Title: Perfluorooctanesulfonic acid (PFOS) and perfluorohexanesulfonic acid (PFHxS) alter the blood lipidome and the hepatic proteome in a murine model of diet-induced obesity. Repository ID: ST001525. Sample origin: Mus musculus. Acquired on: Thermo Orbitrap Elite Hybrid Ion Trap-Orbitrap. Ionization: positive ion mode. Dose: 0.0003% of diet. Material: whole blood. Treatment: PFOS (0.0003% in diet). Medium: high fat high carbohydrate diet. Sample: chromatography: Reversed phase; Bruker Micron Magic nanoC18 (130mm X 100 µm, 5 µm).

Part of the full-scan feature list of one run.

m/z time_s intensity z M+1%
1037.269 82 7.8e6 1 88
1111.287 82 7.7e6 1 111
963.250 82 4.5e6 1 86
889.232 82 3.3e6 1 79
734.569 82 3.1e6 1 46
389.112 82 2.9e6 - -
788.616 82 2.8e6 - -
1185.306 82 2.5e6 1 103
415.088 82 2.3e6 - -
779.208 82 1.5e6 1 67
400.985 82 1.4e6 - -
637.108 82 1.2e6 1 51
447.099 82 1.2e6 1 33
432.084 82 1.1e6 - -
395.120 82 7.0e5 - -
987.232 82 6.8e5 - -
418.995 82 6.8e5 - -
396.069 82 6.8e5 - -
697.361 82 6.7e5 1 37
549.022 82 6.6e5 1 44
711.145 82 5.6e5 - -
1064.229 82 5.6e5 - -
1022.237 82 5.0e5 1 57
577.105 82 4.8e5 - -
790.622 82 4.0e5 - -
447.123 82 3.9e5 - -
359.064 82 3.6e5 - -
357.049 82 3.5e5 - -
948.219 82 3.4e5 - -
1096.255 82 3.1e5 - -
425.109 85 2.5e7 1 18
758.569 85 2.4e6 1 49
692.137 85 1.4e6 1 70
1299.318 85 1.2e6 1 115
651.144 85 1.1e6 1 53
617.118 85 8.4e5 1 51
1190.303 85 5.4e5 1 50
873.199 85 4.5e5 1 72
755.153 85 4.0e5 - -
547.058 85 3.5e5 - -
561.111 88 1.8e7 1 37
759.222 88 5.1e6 1 64
521.118 88 1.7e6 1 33
667.176 88 1.1e6 1 51
693.153 88 3.9e5 - -
619.134 88 3.5e5 - -
707.168 92 1.4e7 1 56
1077.261 92 1.3e7 1 95
929.224 92 9.0e6 1 78
834.219 92 7.3e6 1 65
1003.243 92 5.6e6 - -
1005.242 92 3.8e6 1 56
1133.268 92 2.7e6 - -
1225.299 92 2.7e6 1 117
1135.270 92 2.4e6 - -
524.371 92 2.1e6 1 31
686.182 92 1.3e6 1 57
709.148 92 1.2e6 1 62
1005.221 92 1.1e6 1 93
774.252 92 9.0e5 1 68
784.585 92 8.0e5 - -
615.139 92 6.6e5 - -
1137.246 92 5.4e5 - -
637.093 92 4.8e5 - -
947.218 92 4.7e5 - -
543.100 92 4.7e5 - -
1136.248 92 4.5e5 - -
699.663 92 4.0e5 - -
577.126 96 2.5e6 1 45
986.232 96 1.1e6 - -
711.127 96 9.0e5 1 55
679.155 96 5.3e5 - -
662.154 96 5.2e5 - -
797.182 96 5.1e5 1 71
1092.277 96 5.0e5 - -
698.163 96 4.5e5 - -
427.113 96 3.8e5 - -
661.153 96 3.7e5 - -
669.155 96 3.3e5 - -
943.240 96 2.9e5 - -
1301.317 98 1.5e6 1 64
1304.316 98 3.5e5 - -
1134.269 101 2.9e6 - -
471.061 101 1.1e6 - -
1061.229 101 9.6e5 1 100
991.207 101 6.1e5 - -
1088.321 101 4.5e5 - -
1059.250 101 4.2e5 1 99
1065.228 101 3.7e5 - -
616.139 101 3.7e5 - -
723.182 101 3.2e5 - -
1151.280 104 6.0e6 1 106
1004.243 104 4.9e6 - -
573.147 104 3.1e6 1 40
987.211 104 2.2e6 - -
988.211 104 2.2e6 1 75
1136.272 104 1.6e6 1 50
782.567 104 1.2e6 - -
563.074 104 1.2e6 1 43
691.173 104 7.4e5 1 54
832.240 104 4.4e5 1 79
906.258 104 4.0e5 - -
1091.277 104 4.0e5 - -
988.232 104 3.9e5 - -
765.156 107 2.5e7 1 63
633.150 107 2.5e7 1 46
1130.314 107 6.7e6 1 61
913.193 107 4.7e6 1 75
501.108 107 3.4e6 1 27
984.253 107 2.1e6 - -
593.157 107 1.6e6 1 43
985.232 107 1.4e6 - -
647.165 107 1.4e6 1 46
1133.314 107 1.1e6 1 33
756.551 107 7.5e5 1 57
686.218 107 5.3e5 - -
469.081 107 5.0e5 - -
651.125 107 4.9e5 - -
785.145 107 4.9e5 1 57
811.602 107 4.5e5 - -
1138.246 107 3.9e5 - -
785.588 107 3.6e5 - -
795.203 107 3.1e5 - -
621.077 107 2.9e5 - -
485.113 109 5.3e8 1 45
355.070 109 6.2e7 1 18
445.120 109 5.4e7 1 32
429.089 109 3.1e7 1 25
463.131 109 2.2e7 1 27
373.098 109 1.0e7 - -
489.105 109 8.1e6 1 15
610.184 109 5.7e6 1 41
480.158 109 4.9e6 1 27
359.028 109 4.5e6 - -
1294.362 109 1.4e6 1 121
374.097 109 1.3e6 - -
1297.361 109 1.2e6 1 65
546.353 109 1.2e6 1 26
358.066 109 1.2e6 - -
470.087 109 1.1e6 - -
393.286 109 1.1e6 - -
475.004 109 1.0e6 - -
507.094 109 9.9e5 - -
469.139 109 8.3e5 - -
439.125 109 7.7e5 - -
449.114 109 7.5e5 - -
361.025 109 6.8e5 - -
375.095 109 6.8e5 - -
698.664 109 6.2e5 2 92
365.106 109 5.9e5 - -
692.406 109 5.8e5 - -
653.124 109 5.4e5 1 67
938.284 109 4.3e5 - -
357.049 109 4.3e5 - -
516.301 109 4.0e5 - -
476.307 109 3.6e5 - -
1089.320 109 3.4e5 - -
1161.340 109 3.4e5 - -
727.143 109 3.4e5 - -
433.082 109 3.3e5 - -
775.594 109 3.3e5 - -
861.201 109 3.0e5 - -
1055.296 112 1.0e6 1 54
575.143 112 8.5e5 - -
603.157 112 5.2e5 - -
1001.263 112 3.9e5 - -
760.201 116 3.3e7 1 68
850.250 116 1.5e7 1 74
635.129 116 1.4e7 1 42
1072.306 116 1.1e7 1 104
628.195 116 8.4e6 1 42
1146.324 116 8.2e6 1 105
924.269 116 7.9e6 1 76
1128.314 116 7.4e6 1 105
702.213 116 6.2e6 1 54
980.277 116 4.4e6 1 89
1220.343 116 3.1e6 1 109
982.255 116 2.9e6 1 95
489.055 116 2.3e6 1 37
595.137 116 1.8e6 1 39
1056.272 116 1.2e6 1 96
780.551 116 9.6e5 1 51
579.105 116 7.8e5 1 44
648.380 116 7.5e5 - -
864.266 116 6.2e5 1 71
1086.321 116 6.2e5 1 87
721.184 116 5.8e5 - -
716.229 116 5.7e5 1 59
783.570 116 5.2e5 - -
1157.278 116 5.0e5 - -
1002.261 116 4.5e5 - -
753.174 116 4.4e5 - -
696.186 116 3.7e5 - -
565.053 116 3.3e5 - -
1160.340 116 2.8e5 - -
559.131 119 5.7e7 1 49
499.128 119 2.6e7 1 27
781.187 119 8.1e6 1 69
776.232 119 7.6e6 1 65
554.176 119 7.3e6 1 35
908.238 119 7.3e6 1 73
998.287 119 6.3e6 1 86
568.191 119 1.7e6 1 34
1296.362 119 1.6e6 - -
985.255 119 1.4e6 1 39
537.150 119 1.2e6 1 38
505.087 119 1.2e6 1 30
642.210 119 1.1e6 1 52
455.120 119 1.0e6 - -
1054.295 119 9.6e5 - -
649.145 119 7.5e5 - -
810.599 119 7.2e5 - -
808.583 119 5.4e5 - -
453.141 119 5.3e5 - -
471.097 119 4.8e5 - -
625.246 119 3.8e5 - -
1000.266 119 3.7e5 - -
939.285 119 3.6e5 - -
1369.380 119 3.2e5 1 102
561.074 119 2.7e5 - -
494.173 122 1.8e6 1 32
529.138 122 9.6e5 1 39
560.328 122 6.5e5 - -
535.133 122 5.3e5 - -
520.333 122 4.6e5 - -
515.123 122 4.5e5 - -
736.432 122 4.3e5 - -
519.103 122 2.5e5 - -
584.127 125 4.9e6 2 97
575.126 125 4.3e6 2 39
547.118 125 3.9e6 2 99
621.136 125 2.3e6 2 113
658.145 125 1.9e6 2 120
539.210 125 1.1e6 1 33
696.154 125 6.9e5 - -
477.147 125 5.9e5 - -
501.603 125 4.1e5 - -
564.359 125 3.8e5 - -
610.312 125 3.2e5 - -
513.143 125 3.2e5 - -
545.133 125 3.1e5 - -
391.064 127 2.5e6 2 49
436.089 127 2.1e6 2 59
473.099 127 1.7e6 2 68
510.108 127 1.6e6 2 102
465.083 127 1.4e6 2 60
545.079 127 1.3e6 1 37
399.080 127 8.2e5 2 59
502.093 127 7.8e5 2 84
604.354 127 7.8e5 - -
649.115 127 6.8e5 - -
362.070 127 6.7e5 - -
428.074 127 5.6e5 - -
400.078 127 4.4e5 - -
534.254 127 3.8e5 - -
608.384 127 3.4e5 - -
723.133 127 3.3e5 - -
549.080 127 3.0e5 - -
539.602 127 3.0e5 - -
501.078 130 3.2e6 1 28
427.059 130 9.6e5 - -
621.102 130 4.6e5 - -
361.235 130 3.5e5 - -
405.261 130 3.1e5 - -
473.065 130 2.9e5 - -
575.096 134 2.1e6 1 38
395.062 134 6.4e5 - -
441.074 134 4.1e5 - -
478.329 134 3.8e5 - -
396.975 134 2.6e5 - -
379.121 145 7.9e4 - -
371.227 148 3.6e4 - -
393.083 165 1.2e5 1 15
393.298 165 3.8e4 1 18
467.102 169 1.2e5 1 23
855.206 180 2.5e4 1 71
850.250 185 8.0e4 1 78
1072.306 185 2.7e4 1 87
462.147 189 3.7e4 1 27
815.214 199 3.1e4 1 74
1111.288 199 2.3e4 1 100
850.251 288 3.0e4 1 70
850.251 370 3.1e4 1 71
462.147 719 4.6e4 - -
393.209 1113 3.9e4 1 17
477.231 1160 3.6e4 1 19
437.236 1167 2.9e4 1 14
432.280 1167 2.4e4 1 16
516.301 1205 5.4e4 1 21
521.257 1208 1.1e5 1 23
499.275 1208 4.6e4 1 22
481.262 1214 3.5e4 1 20
476.306 1217 3.1e4 1 19
565.283 1251 1.2e5 1 25
560.328 1251 1.1e5 1 23
543.301 1251 9.0e4 1 24
525.288 1258 9.1e4 1 20
520.333 1258 8.9e4 1 23
503.306 1258 4.5e4 1 23
519.139 1260 8.3e4 - -
520.139 1284 2.9e4 - -
604.354 1289 1.8e5 1 27
609.309 1289 1.4e5 1 28
587.327 1289 1.2e5 1 28
564.359 1295 1.0e5 1 24
569.314 1295 6.9e4 1 22
547.332 1297 4.6e4 1 24
648.380 1324 2.2e5 1 31
653.335 1324 1.2e5 1 32
631.353 1324 1.1e5 1 28
608.385 1333 1.2e5 1 24
591.359 1333 4.5e4 1 29
613.340 1333 4.2e4 1 28
536.165 1337 9.5e4 1 36
692.406 1357 1.5e5 1 33
675.379 1357 5.7e4 1 32
697.361 1358 7.3e4 1 31
652.411 1365 5.8e4 1 31
736.432 1387 8.5e4 1 35
741.387 1387 3.7e4 1 34
719.406 1387 2.6e4 1 35
696.437 1395 2.7e4 1 31
780.458 1412 3.0e4 1 33
479.277 1417 2.3e4 2 47
501.291 1433 4.2e4 2 44
509.804 1433 3.5e4 2 44
523.273 1438 3.5e4 2 48
426.215 1438 2.4e4 2 39
412.746 1438 2.3e4 2 39
520.795 1438 2.3e4 2 43
523.304 1452 6.7e4 2 46
531.817 1452 5.0e4 2 53
545.286 1452 5.0e4 2 48
534.295 1452 3.3e4 2 43
542.808 1452 3.3e4 2 56
540.330 1452 2.6e4 2 45
545.317 1473 8.7e4 2 55
553.830 1473 6.7e4 2 52
567.299 1473 6.0e4 2 52
564.821 1473 5.0e4 2 51
556.308 1473 4.4e4 2 52
562.344 1473 3.5e4 2 52
575.843 1491 8.2e4 2 56
584.357 1491 4.1e4 2 55
567.330 1492 1.1e5 2 54
589.312 1492 5.4e4 2 59
578.321 1492 5.4e4 2 55
586.834 1493 6.2e4 2 57
589.343 1510 1.4e5 2 57
597.856 1510 1.1e5 2 58
608.847 1510 6.8e4 2 61
600.334 1510 6.2e4 2 60
606.370 1510 5.4e4 2 62
611.325 1510 5.3e4 2 53
611.356 1525 1.4e5 2 59
619.869 1525 1.0e5 2 67
630.860 1525 7.2e4 2 61
622.347 1525 6.4e4 2 56
633.338 1525 5.5e4 2 58
628.383 1525 4.6e4 2 66
650.396 1539 3.9e4 2 59
633.369 1540 1.1e5 2 62
641.883 1540 7.9e4 2 64
652.873 1540 5.0e4 2 61
644.360 1540 4.0e4 2 60
655.351 1543 3.2e4 2 62
655.382 1555 8.1e4 2 61
663.896 1555 5.9e4 2 66
674.886 1555 3.8e4 2 62
672.409 1555 3.1e4 2 64
666.373 1555 3.0e4 2 62
677.364 1555 2.3e4 2 64
677.395 1567 4.5e4 2 74
685.909 1567 3.2e4 2 70
413.077 1672 3.1e4 1 24
523.114 1806 3.6e4 1 28
610.184 1886 4.7e4 - -
467.102 1980 6.3e4 1 24
393.298 2018 4.6e4 1 16
359.028 2051 1.6e5 1 22
463.131 2055 6.5e4 1 21
389.112 2055 3.1e4 1 17
377.263 2060 1.8e5 - -
411.094 2074 9.5e5 1 36
488.110 2074 4.0e4 - -
361.234 2074 2.5e4 - -
415.051 2082 1.0e5 1 17
427.186 2092 4.3e5 1 19
405.204 2092 2.2e5 1 18
449.168 2092 2.4e4 1 15
425.157 2102 2.9e4 1 17
415.051 2110 1.1e5 1 18
399.245 2123 1.4e5 - -
425.157 2124 4.7e4 1 14
409.163 2131 1.4e5 1 18
376.259 2160 5.8e6 1 24
398.241 2160 2.4e6 1 24
393.286 2160 5.8e4 1 14
773.491 2160 2.2e4 1 48
506.360 2171 4.4e4 - -
